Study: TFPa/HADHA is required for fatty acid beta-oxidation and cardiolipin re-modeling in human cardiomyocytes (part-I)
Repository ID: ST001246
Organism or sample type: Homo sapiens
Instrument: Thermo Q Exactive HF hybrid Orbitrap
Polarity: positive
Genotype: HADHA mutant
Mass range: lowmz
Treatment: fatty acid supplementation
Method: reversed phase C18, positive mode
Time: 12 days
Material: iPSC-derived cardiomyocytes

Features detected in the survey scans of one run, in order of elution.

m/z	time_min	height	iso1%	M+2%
171.1491	5.01	7.0e5	-	-
775.5468	5.01	5.5e5	-	-
180.1354	5.01	2.2e5	-	-
142.0038	5.01	1.9e5	-	-
774.5426	5.01	6.5e5	-	-
856.5823	5.01	5.2e5	41	-
826.5579	5.01	5.0e5	-	-
138.0913	5.01	1.8e5	-	-
755.5400	5.02	4.3e5	-	-
367.2669	5.02	3.9e5	-	-
842.6289	5.02	3.8e5	-	-
208.6467	5.02	3.3e5	-	-
301.1408	5.03	6.8e5	-	-
160.0227	5.03	4.5e5	-	-
931.6095	5.03	3.9e5	-	-
200.0738	5.03	2.9e5	-	-
862.6223	5.04	5.9e5	-	-
913.5768	5.04	2.9e5	-	-
736.5279	5.04	3.9e5	-	-
510.5074	5.04	3.7e5	-	-
236.1674	5.05	4.3e5	-	-
214.1055	5.05	2.4e5	-	-
889.5797	5.05	1.6e6	58	-
731.6064	5.05	1.1e6	50	-
788.5153	5.05	1.1e6	-	-
930.6059	5.05	4.6e5	-	-
698.5123	5.05	4.2e5	-	-
653.5509	5.05	4.1e5	-	-
625.5183	5.05	4.1e5	-	-
924.2698	5.05	3.6e5	48	97
350.2541	5.05	3.1e5	-	-
191.6314	5.06	1.2e6	-	-
191.6365	5.06	1.1e6	31	-
509.5039	5.06	1.0e6	-	-
191.8820	5.06	5.6e5	-	-
191.8869	5.06	4.5e5	-	-
748.6072	5.06	4.0e5	-	-
626.5216	5.07	4.0e5	-	-
304.2110	5.08	6.8e5	-	-
828.6141	5.08	4.2e5	-	-
191.6454	5.10	1.5e6	-	-
191.8906	5.10	1.3e6	-	-
785.5022	5.10	8.3e5	-	-
191.8962	5.10	8.0e5	-	-
784.4741	5.10	6.8e5	-	-
790.5551	5.10	4.3e5	-	-
778.5838	5.10	3.3e5	-	-
790.6524	5.10	2.8e5	-	-
192.1422	5.10	2.1e5	-	-
186.6435	5.10	1.9e5	-	-
196.6493	5.10	1.9e5	-	-
807.6358	5.10	7.5e5	-	-
236.0738	5.10	5.7e5	-	-
763.5314	5.10	4.4e5	-	-
186.6393	5.10	2.4e5	-	-
167.0338	5.10	2.0e5	-	-
124.9998	5.11	3.9e5	-	-
194.1175	5.11	3.7e5	-	-
130.1613	5.11	3.1e5	-	-
770.5088	5.12	5.5e5	-	-
180.1594	5.12	4.6e5	-	-
702.5883	5.12	3.2e5	-	-
214.0801	5.13	8.3e5	-	-
159.0109	5.13	6.8e5	-	-
132.1382	5.14	6.5e5	-	-
393.2905	5.14	2.9e5	-	-
198.1438	5.14	1.7e6	-	-
860.5428	5.14	1.2e6	45	-
198.1496	5.14	1.1e6	-	-
198.3946	5.14	8.9e5	-	-
445.3674	5.14	8.6e5	38	-
736.5843	5.14	7.8e5	-	-
165.0910	5.14	7.1e5	-	-
281.1652	5.14	6.9e5	-	-
864.5744	5.14	6.4e5	54	-
198.4004	5.14	6.1e5	-	-
208.6466	5.14	4.1e5	-	-
419.3154	5.14	3.8e5	-	-
738.5401	5.14	3.4e5	-	-
808.6351	5.14	3.3e5	-	-
179.1365	5.14	2.8e5	-	-
208.6521	5.14	2.6e5	-	-
219.0474	5.15	5.9e5	-	-
745.5479	5.15	5.2e5	-	-
166.0975	5.15	5.1e5	-	-
125.1073	5.16	2.7e5	-	-
380.2792	5.16	1.1e6	-	-
164.1362	5.16	3.3e5	-	-
366.2637	5.17	2.6e6	25	-
392.2874	5.17	2.0e6	-	-
822.6000	5.17	1.8e6	34	-
202.6463	5.17	1.7e6	-	-
301.1407	5.17	1.3e6	13	-
202.6524	5.17	1.1e6	-	-
764.5201	5.17	1.1e6	48	-
478.3890	5.17	1.1e6	31	-
818.5671	5.17	1.0e6	27	-
836.5408	5.17	9.0e5	55	-
202.8971	5.17	8.2e5	-	-
856.5826	5.17	7.1e5	-	-
857.5837	5.17	6.4e5	-	-
300.1444	5.17	5.8e5	-	-
236.1675	5.17	5.6e5	-	-
719.6068	5.17	5.4e5	53	-
436.3419	5.17	5.3e5	-	-
352.2482	5.17	4.9e5	-	-
492.4045	5.17	4.4e5	-	-
796.5215	5.17	4.3e5	-	-
524.5039	5.17	3.9e5	-	-
139.1229	5.17	3.9e5	-	-
737.5884	5.17	3.3e5	-	-
447.3467	5.17	2.8e5	-	-
185.6406	5.17	2.0e5	-	-
185.6315	5.17	1.9e5	-	-
324.2168	5.17	1.6e6	-	-
192.1438	5.17	1.3e6	-	-
192.1494	5.17	8.7e5	-	-
192.3948	5.17	6.4e5	-	-
209.0807	5.17	6.4e5	-	-
129.1022	5.17	6.4e5	-	-
764.5564	5.17	4.6e5	-	-
192.4003	5.17	4.2e5	-	-
765.5605	5.17	3.9e5	-	-
200.0737	5.17	3.7e5	-	-
242.1205	5.17	3.3e5	-	-
156.1131	5.18	8.6e5	-	-
704.5565	5.18	4.7e5	-	-
413.2662	5.18	3.8e5	-	-
740.5565	5.18	2.6e5	-	-
135.0837	5.19	4.5e5	-	-
214.0848	5.19	1.1e6	-	-
350.2541	5.19	2.5e5	-	-
191.0702	5.20	6.6e5	-	-
152.0472	5.20	2.5e5	-	-
325.2205	5.20	2.5e5	-	-
233.1119	5.20	2.5e5	-	-
187.0574	5.20	2.4e5	-	-
121.0284	5.20	2.0e5	-	-
937.5773	5.21	5.6e5	-	-
215.1504	5.21	2.2e5	-	-
915.5955	5.22	2.4e6	53	10
762.6008	5.22	1.8e6	50	24
911.5621	5.22	4.4e5	92	-
882.5986	5.22	4.1e5	76	-
889.5793	5.22	1.8e6	53	26
816.5904	5.22	1.2e6	61	-
807.5703	5.22	7.9e5	-	-
304.2119	5.22	5.5e5	-	-
159.0303	5.22	4.7e5	-	-
130.1613	5.22	2.5e5	-	-
753.5880	5.23	1.4e6	62	-
198.6477	5.23	1.1e6	-	-
198.8986	5.23	5.3e5	-	-
198.9041	5.23	3.3e5	-	-
198.6535	5.24	7.1e5	-	-
798.6150	5.25	5.7e5	-	-
196.3935	5.25	5.3e5	-	-
579.5346	5.25	5.2e5	-	-
820.6202	5.26	2.4e6	50	-
182.8981	5.26	2.0e6	-	-
182.9033	5.26	1.3e6	-	-
811.6748	5.26	1.3e6	-	-
196.1427	5.26	1.0e6	-	-
183.1489	5.26	8.8e5	-	-
674.5115	5.26	7.2e5	-	-
183.1540	5.26	5.5e5	-	-
196.3989	5.26	3.9e5	-	-
183.4000	5.26	2.0e5	-	-
202.8971	5.26	2.4e6	-	-
202.9032	5.26	1.5e6	-	-
746.5107	5.26	1.3e6	60	-
181.3843	5.26	7.5e5	-	-
196.1484	5.26	7.0e5	-	-
181.1285	5.27	2.7e6	-	-
835.6036	5.27	2.3e6	-	-
181.1337	5.27	1.7e6	-	-
811.5138	5.27	1.7e6	-	-
181.3794	5.27	1.2e6	-	-
780.5893	5.27	1.1e6	64	-
583.5086	5.27	9.2e5	-	-
484.2819	5.27	6.5e5	-	-
181.6306	5.28	2.3e5	-	-
124.9998	5.31	1.2e6	-	-
210.1404	5.31	6.3e5	-	-
710.8512	5.31	2.0e6	-	-
759.4943	5.31	1.9e6	-	-
740.0923	5.31	1.8e6	-	-
734.9307	5.31	1.4e6	-	-
745.5575	5.31	5.7e5	91	-
770.6036	5.32	2.4e6	49	-
759.5071	5.32	2.3e6	-	-
710.8413	5.32	2.2e6	-	-
184.1403	5.32	2.0e6	-	-
187.6323	5.32	1.6e6	-	-
866.5853	5.33	1.1e6	-	-
187.6374	5.33	9.8e5	-	-
187.8835	5.33	7.8e5	-	-
187.8878	5.33	4.4e5	-	-
865.5797	5.34	1.1e6	-	-
209.1506	5.34	7.5e5	-	-
